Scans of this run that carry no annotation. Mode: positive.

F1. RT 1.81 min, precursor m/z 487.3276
{"x": [129.1026, 294.9006, 330.9249, 487.3262, 183.1473, 341.2288, 428.3209, 76.8934, 201.1767, 426.8434], "y": [100, 50, 45, 43, 36, 35, 34, 32, 31, 30]}

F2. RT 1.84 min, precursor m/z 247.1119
{"x": [194.9104, 134.9423, 191.9428, 129.0058, 182.9355, 200.9460, 208.9355, 217.0529, 177.9019, 213.9967], "y": [100, 50, 43, 33, 33, 33, 32, 32, 32, 31]}

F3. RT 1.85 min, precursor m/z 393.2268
{"x": [216.1252, 182.1158, 294.9027, 258.8847, 149.0255, 309.1896, 180.1030, 321.1800, 309.3531, 198.1177], "y": [100, 75, 53, 52, 50, 50, 46, 46, 43, 42]}

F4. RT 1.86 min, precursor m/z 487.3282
{"x": [129.1046, 312.9137, 197.1651, 323.2448, 228.1724, 428.8499, 330.9174, 213.1665, 374.8251, 286.7086], "y": [100, 83, 72, 64, 62, 57, 52, 49, 45, 45]}

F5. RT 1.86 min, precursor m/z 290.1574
{"x": [269.9243, 214.9211, 221.9356, 175.1187, 230.9370, 191.9400, 193.9554, 260.9263, 235.1636, 137.9762], "y": [100, 58, 51, 50, 45, 44, 44, 43, 41, 40]}

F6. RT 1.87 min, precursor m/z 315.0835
{"x": [273.8915, 296.9128, 278.9014, 255.8813, 312.9323, 294.9212, 227.8849, 147.1161, 250.0664, 218.9570], "y": [100, 98, 71, 63, 60, 58, 54, 48, 46, 45]}

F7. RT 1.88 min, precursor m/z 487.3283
{"x": [129.1021, 312.9131, 294.9017, 344.8152, 197.1671, 352.8715, 408.8750, 318.0099, 426.8599, 288.0581], "y": [100, 51, 49, 43, 41, 34, 31, 30, 29, 29]}

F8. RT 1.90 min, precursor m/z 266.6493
{"x": [159.0935, 204.1365, 130.0657, 129.1025, 198.9548, 244.9410, 134.9415, 170.0599, 230.1289, 218.9452], "y": [100, 57, 41, 38, 34, 31, 29, 28, 27, 25]}

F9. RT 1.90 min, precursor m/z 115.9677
{"x": [110.9756, 88.9518], "y": [100, 92]}

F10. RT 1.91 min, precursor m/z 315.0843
{"x": [276.9115, 222.0647, 278.9047, 271.0738, 296.9124, 116.0687, 227.0615, 165.9596, 291.9897, 294.9167], "y": [100, 78, 64, 62, 56, 51, 47, 41, 39, 39]}

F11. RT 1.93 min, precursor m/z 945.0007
{"x": [776.1007, 767.6796, 674.6632, 826.1613, 755.6510, 801.6622, 398.2047, 883.6925, 853.5972, 942.3535], "y": [100, 74, 59, 57, 50, 50, 46, 43, 42, 42]}

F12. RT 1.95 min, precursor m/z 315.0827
{"x": [222.0685, 294.9241, 230.9291, 278.9021, 276.9146, 271.8923, 296.9149, 273.8914, 290.9330, 213.0656], "y": [100, 64, 62, 61, 55, 54, 50, 41, 37, 34]}

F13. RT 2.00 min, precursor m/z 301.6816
{"x": [230.0795, 251.0682, 269.9159, 272.1331, 147.1136, 213.0530, 156.0788, 130.0856, 209.1066, 185.0617], "y": [100, 78, 70, 63, 59, 57, 54, 50, 48, 46]}

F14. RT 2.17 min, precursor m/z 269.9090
{"x": [118.0022, 231.9245, 246.7446, 156.0788, 170.9656, 194.9157, 251.9235, 197.8999, 191.0973, 224.9491], "y": [100, 94, 75, 65, 64, 62, 61, 60, 59, 59]}

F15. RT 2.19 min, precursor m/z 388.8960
{"x": [149.0219, 291.8988, 312.9174, 330.3829, 336.8825, 215.9497, 241.0780, 271.9054, 272.0629, 291.0009], "y": [100, 80, 70, 63, 59, 54, 53, 53, 53, 51]}

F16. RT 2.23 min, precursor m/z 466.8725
{"x": [370.8866, 371.8781, 388.8980, 252.2837, 352.8660, 354.3933, 336.8643, 372.8661, 384.8319, 257.8683], "y": [100, 46, 41, 38, 36, 36, 35, 33, 32, 31]}

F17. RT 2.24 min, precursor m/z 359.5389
{"x": [312.3778, 338.9099, 321.0124, 309.1186, 316.8950, 110.0705, 290.8951, 325.8550, 132.1022, 272.8810], "y": [100, 75, 61, 57, 55, 54, 54, 54, 53, 53]}

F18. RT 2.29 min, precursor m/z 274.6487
{"x": [152.9544, 113.0694, 134.9450, 162.9353, 198.9606, 181.0936, 201.9493, 269.1296, 158.0943, 187.9289], "y": [100, 99, 79, 76, 74, 73, 64, 64, 63, 62]}

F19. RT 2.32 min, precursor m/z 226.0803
{"x": [200.9514, 145.9295, 179.9945, 184.0651, 117.9935, 222.9448, 190.9515, 184.9436, 191.9434, 134.9452], "y": [100, 75, 68, 67, 63, 59, 57, 56, 55, 54]}

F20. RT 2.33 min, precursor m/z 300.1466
{"x": [250.9438, 110.0707, 214.0566, 252.9163, 290.8934, 213.0661, 264.9019, 248.9912, 230.0748, 167.1205], "y": [100, 79, 76, 65, 65, 58, 58, 56, 55, 54]}

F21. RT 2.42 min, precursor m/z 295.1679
{"x": [103.0567, 120.0801, 214.9179, 97.9900, 158.9362, 242.9143, 218.8907, 223.9175, 260.9238, 261.9206], "y": [100, 92, 75, 66, 62, 59, 58, 58, 56, 55]}

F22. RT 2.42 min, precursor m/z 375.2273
{"x": [312.9116, 187.1506, 318.8625, 276.8965, 132.1022, 336.8786, 180.9497, 291.8842, 305.3790, 269.1688], "y": [100, 77, 77, 70, 68, 64, 56, 56, 53, 53]}

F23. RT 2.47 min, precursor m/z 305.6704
{"x": [110.0702, 263.9087, 113.0694, 162.9339, 227.8859, 145.0989, 246.8963, 212.9225, 141.0675, 212.0882], "y": [100, 70, 37, 37, 34, 33, 32, 31, 27, 26]}

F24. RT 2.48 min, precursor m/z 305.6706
{"x": [255.1452, 263.9047, 181.1015, 227.8899, 143.1148, 260.9187, 110.0707, 247.9026, 187.0798, 164.9280], "y": [100, 92, 69, 59, 55, 54, 47, 46, 42, 42]}

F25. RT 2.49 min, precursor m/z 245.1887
{"x": [177.8966, 140.9564, 136.9309, 198.9681, 176.8973, 138.0253, 167.0826, 216.9427, 213.9210, 127.0886], "y": [100, 75, 57, 56, 54, 52, 51, 51, 50, 49]}

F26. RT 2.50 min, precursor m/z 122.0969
{"x": [106.0684, 106.3741, 103.0526], "y": [100, 29, 8]}

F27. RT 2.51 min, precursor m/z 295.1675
{"x": [120.0795, 278.9062, 136.0768, 166.0634, 91.0590, 254.9079, 203.0518, 222.9418, 241.8887, 248.9441], "y": [100, 76, 70, 67, 59, 56, 52, 48, 48, 48]}

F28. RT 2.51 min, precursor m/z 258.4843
{"x": [236.9480, 133.9802, 200.9247, 218.9422, 213.9210, 165.0635, 179.0052, 210.9622, 129.1123, 230.9339], "y": [100, 52, 48, 48, 38, 34, 34, 33, 30, 29]}

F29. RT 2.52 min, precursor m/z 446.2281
{"x": [244.0932, 201.0891, 132.1040, 216.0934, 365.1934, 306.8536, 365.3494, 147.1258, 185.1657, 281.9065], "y": [100, 66, 54, 41, 41, 40, 40, 39, 38, 38]}

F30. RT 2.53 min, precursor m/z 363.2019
{"x": [129.1046, 292.9154, 186.0859, 302.8826, 187.1434, 339.9093, 329.8894, 110.0718, 287.1322, 260.8555], "y": [100, 87, 72, 70, 67, 67, 65, 62, 58, 57]}

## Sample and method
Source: Homo sapiens
Instrument: maXis
Preparation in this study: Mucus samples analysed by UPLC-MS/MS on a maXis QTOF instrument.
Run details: material: sinus mucus
Data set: CF sinusitis samples
Accession: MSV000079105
